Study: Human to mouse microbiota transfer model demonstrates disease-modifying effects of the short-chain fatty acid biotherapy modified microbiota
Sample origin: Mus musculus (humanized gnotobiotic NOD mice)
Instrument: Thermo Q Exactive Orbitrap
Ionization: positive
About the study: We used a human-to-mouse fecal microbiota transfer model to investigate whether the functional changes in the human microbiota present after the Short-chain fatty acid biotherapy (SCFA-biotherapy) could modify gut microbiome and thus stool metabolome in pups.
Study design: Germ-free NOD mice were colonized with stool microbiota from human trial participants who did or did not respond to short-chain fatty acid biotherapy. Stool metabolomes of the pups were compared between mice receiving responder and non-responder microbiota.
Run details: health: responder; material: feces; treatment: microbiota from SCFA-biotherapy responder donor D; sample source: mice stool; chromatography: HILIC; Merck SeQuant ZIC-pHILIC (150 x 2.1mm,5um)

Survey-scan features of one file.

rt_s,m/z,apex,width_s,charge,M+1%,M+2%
698,211.106,2.1e6,16,-,-,-
698,255.097,2.1e6,20,-,-,-
698,233.113,1.7e6,19,-,-,-
698,371.182,1.6e6,25,-,-,-
698,270.109,1.2e6,23,-,-,-
698,270.146,9.7e5,65,-,-,-
698,199.064,9.6e5,16,-,-,-
699,240.123,9.6e5,25,-,-,-
700,197.093,1.6e6,31,-,-,-
700,381.187,1.1e6,20,-,-,-
701,133.072,2.9e6,12,-,-,-
701,340.151,1.2e6,17,-,-,-
701,223.101,1.0e6,17,-,-,-
702,155.054,5.0e6,13,-,-,-
702,229.069,3.6e6,34,-,-,-
702,434.226,3.4e6,19,-,-,-
702,300.106,1.2e6,74,-,-,-
702,265.657,1.2e6,19,-,-,-
703,246.097,4.8e6,59,-,-,-
703,252.109,1.5e6,25,-,-,-
703,138.103,1.1e6,18,-,-,-
703,415.206,1.0e6,15,-,-,-
704,337.161,1.9e6,21,-,-,-
704,413.192,1.3e6,13,-,-,-
704,262.140,9.8e5,9,-,-,-
705,206.045,2.5e6,23,-,-,-
705,316.685,1.0e6,50,-,-,-
705,279.107,9.5e5,19,-,-,-
706,288.204,3.3e6,30,1,19,-
706,379.198,2.8e6,16,-,-,-
706,342.211,1.8e6,16,-,-,-
706,359.241,1.7e6,48,-,-,-
706,262.165,1.4e6,57,-,-,-
706,401.167,1.3e6,38,-,-,-
706,289.112,1.3e6,25,-,-,-
706,332.132,1.2e6,35,-,-,-
706,201.107,1.1e6,24,-,-,-
707,127.050,4.7e6,17,-,-,-
707,259.141,3.2e6,14,-,-,-
707,373.159,1.6e6,40,-,-,-
709,346.112,1.8e6,26,-,-,-
709,349.161,1.1e6,50,-,-,-
710,154.050,1.9e6,28,-,-,-
710,146.082,1.8e6,27,-,-,-
710,457.182,1.5e6,33,-,-,-
710,200.054,1.3e6,14,-,-,-
710,330.116,3.6e6,49,-,-,-
710,369.165,1.3e6,20,-,-,-
711,202.119,2.6e6,15,-,-,-
711,351.177,2.4e6,20,-,-,-
711,153.041,1.2e6,15,-,-,-
711,328.139,9.6e5,33,-,-,-
712,331.162,4.8e6,20,1,17,-
712,205.083,4.5e6,21,-,-,-
712,228.098,3.1e6,20,-,-,-
712,306.119,2.7e6,40,-,-,-
712,230.139,2.6e6,27,-,-,-
712,222.055,2.4e6,14,-,-,-
712,321.168,1.8e6,21,-,-,-
712,319.150,1.6e6,15,-,-,-
712,192.124,1.2e6,17,-,-,-
712,499.204,1.1e6,65,-,-,-
713,266.075,5.2e6,16,-,-,-
713,257.113,2.3e6,23,-,-,-
713,198.124,1.8e6,14,-,-,-
713,355.150,1.4e6,17,-,-,-
713,389.205,1.4e6,13,-,-,-
713,357.214,9.9e5,22,-,-,-
713,263.151,9.7e5,16,-,-,-
714,220.082,3.1e6,40,-,-,-
714,227.114,2.0e6,18,-,-,-
714,314.145,1.2e6,28,-,-,-
714,362.144,1.2e6,35,-,-,-
714,188.038,1.1e6,11,-,-,-
715,348.177,1.1e6,21,-,-,-
715,389.251,1.0e6,16,-,-,-
716,234.078,4.0e6,80,-,-,-
716,331.130,1.3e6,34,-,-,-
717,317.161,2.2e6,16,-,-,-
717,264.145,2.1e6,31,-,-,-
718,238.072,3.8e6,21,-,-,-
718,313.153,2.8e6,16,-,-,-
718,416.262,2.0e6,17,1,39,-
719,198.088,4.9e6,17,-,-,-
719,273.107,2.5e6,38,-,-,-
719,386.148,1.3e6,19,-,-,-
720,183.066,3.5e6,16,-,-,-
720,165.055,3.4e6,16,-,-,-
720,177.088,2.4e6,27,-,-,-
720,410.167,1.7e6,57,-,-,-
720,281.151,1.5e6,27,-,-,-
720,336.067,1.0e6,29,-,-,-
721,209.140,2.2e6,16,-,-,-
721,144.077,1.7e6,15,-,-,-
721,185.093,9.7e5,59,-,-,-
721,319.100,3.1e6,35,-,-,-
722,347.125,2.2e6,29,-,-,-
723,285.055,3.6e6,13,-,-,-
723,323.653,2.2e6,16,-,-,-
723,196.072,1.4e6,13,-,-,-
723,218.139,1.3e6,37,-,-,-
723,418.230,1.1e6,17,-,-,-
723,299.160,9.9e5,26,-,-,-
723,424.181,9.7e5,70,-,-,-
724,289.176,2.4e6,16,-,-,-
724,130.061,1.2e6,10,-,-,-
724,199.070,1.0e6,14,-,-,-
725,361.245,1.4e6,17,-,-,-
725,328.199,1.1e6,15,-,-,-
726,227.087,1.8e6,16,-,-,-
726,370.173,1.1e6,18,-,-,-
726,246.061,1.0e6,12,-,-,-
727,330.154,4.4e6,46,-,-,-
727,363.141,4.1e6,16,1,22,-
727,213.124,3.0e6,43,-,-,-
727,304.138,2.1e6,20,-,-,-
727,401.204,1.1e6,14,-,-,-
727,352.151,1.0e6,18,-,-,-
728,279.128,3.2e6,20,-,-,-
728,260.197,2.9e6,21,-,-,-
728,428.179,1.2e6,22,-,-,-
729,318.131,3.5e6,29,-,-,-
729,195.077,1.3e6,15,-,-,-
730,204.124,4.8e6,26,-,-,-
730,374.041,3.8e6,16,-,-,-
730,196.061,3.3e6,31,-,-,-
730,187.072,1.8e6,16,-,-,-
730,164.046,1.7e6,22,-,-,-
730,345.225,1.5e6,23,-,-,-
730,348.142,1.4e6,23,-,-,-
730,417.200,1.3e6,9,-,-,-
730,338.145,1.2e6,22,-,-,-
730,646.299,1.1e6,11,-,-,-
731,204.098,1.7e6,22,-,-,-
731,228.033,1.6e6,20,-,-,-
731,427.183,1.2e6,24,-,-,-
731,247.080,1.1e6,35,-,-,-
731,203.103,3.4e6,24,-,-,-
731,347.096,3.3e6,38,1,16,-
731,318.167,2.9e6,42,-,-,-
731,276.109,2.8e6,21,-,-,-
731,184.109,2.1e6,19,-,-,-
731,328.104,1.6e6,23,-,-,-
731,588.157,1.2e6,19,-,-,-
731,253.130,1.0e6,21,-,-,-
732,379.208,3.1e6,22,-,-,-
732,248.125,2.0e6,34,-,-,-
732,383.043,1.8e6,22,-,-,-
732,298.141,1.4e6,26,-,-,-
732,303.119,1.4e6,87,-,-,-
732,310.115,1.2e6,19,-,-,-
733,445.245,1.9e6,19,-,-,-
733,231.098,1.6e6,20,-,-,-
733,287.161,1.1e6,26,-,-,-
734,248.150,1.1e6,26,-,-,-
735,335.161,4.6e6,15,1,22,-
735,399.176,4.3e6,31,-,-,-
735,342.140,4.1e6,28,-,-,-
735,411.057,3.9e6,52,-,-,-
735,407.105,2.0e6,40,-,-,-
735,397.136,1.9e6,18,-,-,-
735,271.141,1.9e6,17,-,-,-
735,339.115,1.5e6,23,-,-,-
736,203.140,4.4e6,14,-,-,-
736,341.147,2.4e6,15,-,-,-
736,147.077,1.9e6,19,-,-,-
736,225.075,1.3e6,43,-,-,-
737,289.153,4.2e6,19,-,-,-
737,318.081,3.4e6,25,-,-,-
737,388.256,2.7e6,15,-,-,-
737,254.150,2.5e6,15,-,-,-
737,374.240,1.9e6,16,-,-,-
737,113.035,1.1e6,17,-,-,-
737,385.040,1.1e6,23,-,-,-
738,280.105,1.5e6,31,-,-,-
738,193.071,1.1e6,25,-,-,-
738,400.180,1.0e6,59,-,-,-
739,233.064,4.7e6,19,-,-,-
740,194.103,1.8e6,21,-,-,-
740,439.191,1.7e6,29,-,-,-
740,433.039,1.5e6,25,-,-,-
740,447.161,1.2e6,18,-,-,-
740,442.192,1.0e6,26,-,-,-
740,321.115,1.0e6,25,-,-,-
741,241.130,3.8e6,16,-,-,-
741,371.194,2.1e6,16,-,-,-
741,224.129,1.8e6,25,-,-,-
741,425.177,1.6e6,15,-,-,-
741,118.095,9.8e5,11,-,-,-
742,367.171,1.5e6,15,-,-,-
742,340.162,1.1e6,17,-,-,-
742,263.112,1.0e6,18,-,-,-
742,258.097,4.1e6,25,-,-,-
742,257.097,1.5e6,15,-,-,-
742,168.070,1.3e6,10,-,-,-
742,591.767,1.0e6,20,2,79,-
743,162.077,4.9e6,33,-,-,-
743,409.182,3.0e6,18,-,-,-
743,357.179,2.1e6,19,-,-,-
743,203.075,1.6e6,15,-,-,-
